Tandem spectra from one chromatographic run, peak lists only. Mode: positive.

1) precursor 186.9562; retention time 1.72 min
strong (>30%): 144.0460 162.0572
medium (5-30%): 84.9616 89.0405 97.9935 116.0512 136.9526 162.0059
weak (<5%): 98.9722

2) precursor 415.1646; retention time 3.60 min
strong (>30%): 227.0602 245.0702 263.0812
medium (5-30%): 189.0458 209.0497 246.0784 264.0826 281.0940 415.1615
weak (<5%): 210.0515 228.0649 413.2506

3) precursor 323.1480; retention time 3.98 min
strong (>30%): 108.0824 136.0778 150.0922 168.1035 178.0870
medium (5-30%): 83.0883 109.0862 123.0437 123.0848 126.0932 131.0023 133.1019 137.0807 148.1179 149.0127 151.0966 167.0331 179.0900 195.0822 196.0983 233.1640 247.0838 261.1628 265.1093 275.1805 321.0875 321.2284 323.1483
weak (<5%): 96.0802 105.0701 147.1199 255.0653 321.1703

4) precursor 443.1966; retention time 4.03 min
strong (>30%): 241.0763 259.0869 277.0974
medium (5-30%): 223.0666 242.0792 260.0909 278.1041 295.1093 443.1930
weak (<5%): 123.0456 203.0608

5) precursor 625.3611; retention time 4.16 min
strong (>30%): 622.0290
medium (5-30%): 468.2504 477.9911 540.0068 593.3331 623.0328
weak (<5%): 344.1747 393.9746 558.0176

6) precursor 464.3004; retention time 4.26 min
strong (>30%): 464.3018
medium (5-30%): 178.0863 273.0405 287.1779 302.0431
weak (<5%): 123.0816 153.0500 163.1150 173.0976 181.1005 183.0684 248.1654 253.0745 292.1890 293.1263 407.0744 432.2361

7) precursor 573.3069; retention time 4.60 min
strong (>30%): 255.1860
medium (5-30%): 140.0705 229.1650 241.1696 243.1848 256.1901 287.1407 331.0825 389.2447 529.3438 555.2999 556.2911 573.3081
weak (<5%): 164.0789 167.0574 209.1521 237.1109 240.1612 242.1659 244.1878 251.1260 257.1076 269.1392 271.1602 278.1779 295.1518 379.1236 571.2264

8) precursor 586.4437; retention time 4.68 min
strong (>30%): 508.4115 586.4424
medium (5-30%): 142.1227 227.2103 270.2182 286.2549 509.4140 526.4223 527.4278 551.4237
weak (<5%): 107.0494 137.0626 139.0778 143.1296 175.0279 193.0816 209.0794 228.2162 244.2403 251.0938 267.1194 269.0947 281.1078 305.1225 311.1524 347.6540 350.2723 407.0713 421.3427 506.3928 550.4172 558.0082 568.4320

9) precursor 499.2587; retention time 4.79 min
strong (>30%): 269.1079 287.1170 305.1282
medium (5-30%): 251.0954 288.1207 306.1317 323.1379 499.2598
weak (<5%): 123.0434 237.1112 239.0872 251.1261 257.1104 270.1071 307.1253

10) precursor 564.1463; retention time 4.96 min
strong (>30%): 505.1340 564.1468
medium (5-30%): 123.0429 123.0818 137.0592 197.0829 209.0811 243.1884 250.1804 303.1068 311.0547 317.0646 482.1875 506.1379 531.2479 561.3230
weak (<5%): 311.1408 337.0358

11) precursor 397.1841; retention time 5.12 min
strong (>30%): 397.1846
medium (5-30%): 123.0421 137.0974 209.0789 311.1476 379.3020
weak (<5%): 123.0788 137.0579 145.0973 395.2016

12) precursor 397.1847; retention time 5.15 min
strong (>30%): 397.1840
medium (5-30%): 123.0426 135.1184 137.0582 147.1190 157.0159 181.0834 205.0852 209.0780 219.0214 257.2098

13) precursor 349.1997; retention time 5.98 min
strong (>30%): 349.2004
medium (5-30%): 91.0552 123.0833 190.9546 293.1367 311.1270 347.2242
weak (<5%): 177.0972 179.0699 183.0206 347.1451

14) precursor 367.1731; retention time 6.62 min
strong (>30%): 365.2692
medium (5-30%): 95.0871 179.0665 181.0854 194.1297 237.1121 347.2609 365.1360
weak (<5%): 135.0834 151.0746 165.0914 179.1074 225.0552 348.2591

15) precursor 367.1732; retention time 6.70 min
strong (>30%): 347.2565 365.2701
medium (5-30%): 111.0458 121.0980 123.0809 125.0593 135.0834 137.0584 147.1169 179.0686 195.1008 221.1136 223.0954 237.1130 277.1750 305.1697 311.1861 319.2614 345.1970 348.2616 365.1393 365.3196 367.1703

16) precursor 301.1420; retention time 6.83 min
strong (>30%): 298.3477 299.3507
medium (5-30%): 95.0857 139.0073 158.1929 159.1935 179.0009 186.2239 187.2250 188.2278
weak (<5%): 97.0683 123.1185 157.0193 157.1803

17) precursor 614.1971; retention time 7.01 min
strong (>30%): 614.1944
medium (5-30%): 121.1022 123.0415 237.1123 295.1522 341.1559 568.1876 583.1737 585.1611 586.2043 588.2009
weak (<5%): 121.0691 137.0584 177.0901 179.0678 195.1024 253.1052 255.1201 265.1383 267.1178 311.1442 327.1980 355.1744 367.2232 413.1995 482.1496 512.1569 513.1693 552.1611 556.1469 569.1860 571.1852 598.1813

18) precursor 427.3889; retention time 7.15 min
strong (>30%): 324.3279
medium (5-30%): 123.0448 179.0678 181.0851 237.1086 239.0906 325.3323 339.2213
weak (<5%): 95.0864 109.1028 113.0626 133.0901 137.0575 137.0976 195.1003 209.0795 223.0964 235.1271 307.1516 326.3369 355.2055 371.1844 385.1797 425.2682

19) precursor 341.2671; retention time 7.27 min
strong (>30%): 341.2675
medium (5-30%): 209.0765
weak (<5%): 56.9545 71.0872 93.0714 121.0639 123.0849 137.0581 169.0841 179.0746 197.0827 215.0598 239.0847 339.1895

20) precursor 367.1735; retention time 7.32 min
strong (>30%): 324.3271
medium (5-30%): 237.1118
weak (<5%): 109.1053 123.0815 137.0579 179.0683 209.0770 235.1325 309.1724 325.3324 365.1885

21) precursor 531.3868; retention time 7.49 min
strong (>30%): 531.3886
medium (5-30%): 123.0411 137.0607
weak (<5%): 153.0517 179.0693 181.0879 191.0287 195.0991 197.0788 209.0833 223.0925 235.1219 237.1158 279.1202 305.2506

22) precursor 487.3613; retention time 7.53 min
strong (>30%): 487.3610
medium (5-30%): 123.0426 133.1019 149.0984
weak (<5%): 137.0602 147.1202 171.1016 197.0799 209.0760 237.1088 297.1334 485.2641 485.3282

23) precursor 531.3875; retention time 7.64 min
strong (>30%): 531.3885
medium (5-30%): 123.0442 179.0732 181.0858 197.0797 209.0775 237.1106 253.1058 312.1539 529.2930
weak (<5%): 137.0579 165.0654 256.1268

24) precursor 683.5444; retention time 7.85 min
strong (>30%): 353.2673
medium (5-30%): 123.0429 237.1102 251.1292 351.1746 354.2689 681.3395
weak (<5%): 97.0675 124.0467 137.0571 165.0549 169.0900 179.0659 181.0874 209.0784 223.0967 267.1243 309.1329 311.1472 323.1535 337.1608 350.2590 353.1636 363.1777 381.1810 397.1815

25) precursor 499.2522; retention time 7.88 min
strong (>30%): 121.0636 123.0428 137.0587 179.0684 179.1064 181.0862 183.0609 221.0808 235.1326 237.1098 238.1146 267.1207 295.1506 311.1469 497.3486
medium (5-30%): 123.0814 125.0205 163.0746 180.1060 195.0924 197.0770 209.0792 211.0928 223.0944 253.1063 271.1133 296.1586 309.1342 369.2213 497.2425

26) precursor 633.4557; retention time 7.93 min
strong (>30%): 633.4560
medium (5-30%): 197.0805 295.1558
weak (<5%): 111.1188 177.0878 179.0678 182.0858 193.0844 211.0950 223.0893 271.1199 277.1054 279.1269 327.1412 631.5197

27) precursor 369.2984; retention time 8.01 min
strong (>30%): 369.2995
medium (5-30%): 121.0639 123.0426 179.0686 183.0649 237.1119 324.3299
weak (<5%): 123.1171 125.0200 137.0571 145.1012 165.0510 179.1113 181.0855 193.0873 195.1027 209.0788 235.1318 238.1181 279.1288

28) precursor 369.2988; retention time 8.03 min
strong (>30%): 369.2993
medium (5-30%): 121.0648 123.0436 123.0854 179.0677 181.0851 183.0625 209.0787 237.1096 295.1557 324.3276
weak (<5%): 103.0867 137.0576 165.0518 175.0282 255.1206 279.1617 309.1366 309.1682 325.3297 367.1594 367.2135

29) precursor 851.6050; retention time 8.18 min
strong (>30%): 851.6079
medium (5-30%): 237.1129 323.1503
weak (<5%): 179.1028 319.1535 369.1814 459.1712

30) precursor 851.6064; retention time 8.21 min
strong (>30%): 851.6092
weak (<5%): 197.0786 255.1188 267.1235 271.1173 309.1293 339.1481

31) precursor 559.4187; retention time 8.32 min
strong (>30%): 559.4183
medium (5-30%): 123.0415 181.0860
weak (<5%): 99.0480 107.0871 132.9869 137.0567 153.0535 163.0736 165.0541 179.1081 193.0849 225.0758 237.1118 239.1279 242.8482 277.1429 293.1396 293.1744 295.1540 311.1483 367.2013 369.1931 427.2349 459.3405 461.3760 503.2657 556.2893 557.2803 557.3575

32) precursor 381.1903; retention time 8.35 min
strong (>30%): 121.0651 123.0440 163.0761 179.0655 181.0863 193.0840 195.1035 205.0481 209.0778 235.1309 237.1118 295.1527 307.1469 323.1478 379.1735 381.1894

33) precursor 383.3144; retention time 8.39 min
strong (>30%): 383.3138
medium (5-30%): 123.0424 137.0605 181.0868 183.0633 209.0792 235.1280 237.1132 255.1257
weak (<5%): 95.0858 121.0620 139.0722 149.1343 153.0499 177.0887 179.1063 193.0863 195.0994 196.1016 197.0796 201.1622 206.0917 221.1165 239.1277 251.1293 267.1143 323.1507 381.1895

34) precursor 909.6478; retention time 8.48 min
strong (>30%): 909.6503
medium (5-30%): 211.0954 295.1545 381.2987
weak (<5%): 80.9508 123.0427 138.0661 181.0815 226.9572 237.1139 267.1186 305.1373 323.1458 329.1586 340.1548 382.3019 441.2116 459.2253 465.2465 473.2364 907.5275 907.6211

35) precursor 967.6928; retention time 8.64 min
strong (>30%): 967.6920
weak (<5%): 221.1162 237.1088 307.1595

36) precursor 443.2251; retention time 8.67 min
strong (>30%): 123.0419 441.3562
medium (5-30%): 121.0644 123.0816 137.0582 138.0645 139.0749 163.0763 165.0554 181.0826 193.0854 195.1023 197.0788 209.1142 211.0972 221.1172 223.0949 235.1268 237.1124 238.1151 251.1261 252.1281 255.1239 279.1207 283.1129 295.1524 311.1498

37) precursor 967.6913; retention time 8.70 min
strong (>30%): 967.6875
medium (5-30%): 311.1522 965.6717
weak (<5%): 147.0034 203.0285 267.1270

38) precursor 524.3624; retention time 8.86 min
strong (>30%): 524.3626
medium (5-30%): 181.0833 193.0821 223.0961 235.1312 237.1106 251.1250
weak (<5%): 121.0649 123.0407 137.0588 151.0757 165.0860 179.1049 194.0906 195.1009 203.1097 207.0990 209.0793 209.1092 211.0937 235.0930 237.1437 251.0903 265.1154 277.1435 279.1247 279.1637 293.1359 295.1518 335.1772 337.1660 353.1534 379.1806 521.2772 521.4096 522.6003

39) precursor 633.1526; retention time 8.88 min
strong (>30%): 633.1509
medium (5-30%): 123.0407 137.0574 181.0849 209.0760 355.0729
weak (<5%): 121.0648 123.0783 138.0649 151.0735 163.0752 165.0928 177.0916 179.0693 193.0829 195.1036 197.0815 197.1137 221.1130 223.0654 223.0968 226.9509 237.1080 255.1149 265.1070 311.1476 313.1610 327.1440 329.1614 329.2330 351.1764 367.1789 369.1907 631.2970 631.4128 631.4638

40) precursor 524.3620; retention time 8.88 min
strong (>30%): 524.3626
medium (5-30%): 179.0698 197.0778 223.0960 237.1100 277.1456 295.1469 353.1944
weak (<5%): 123.0791 137.0616 165.0515 177.0915 179.1107 181.0857 195.0960 221.1505 225.0724 235.1297 249.1132 251.1270 253.0987 253.1407 265.1092 267.1216 279.1201 279.1608 293.1792 307.1532 323.1432 335.1889 351.1797 379.1777 465.2439 467.2650 521.2632 522.6035

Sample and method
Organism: Ceratotherium simum simum
MS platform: maXis
Preparation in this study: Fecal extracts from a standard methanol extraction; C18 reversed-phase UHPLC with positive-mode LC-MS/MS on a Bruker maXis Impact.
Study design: Untargeted metabolomics of fecal extracts from southern white rhinoceros sampled as numbered animals and wells.
Sample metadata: material: feces; method: C18 RP-UHPLC, positive mode, Bruker maXis Impact; extract: methanol
Project: SD Zoo - TheWilds - Maxis
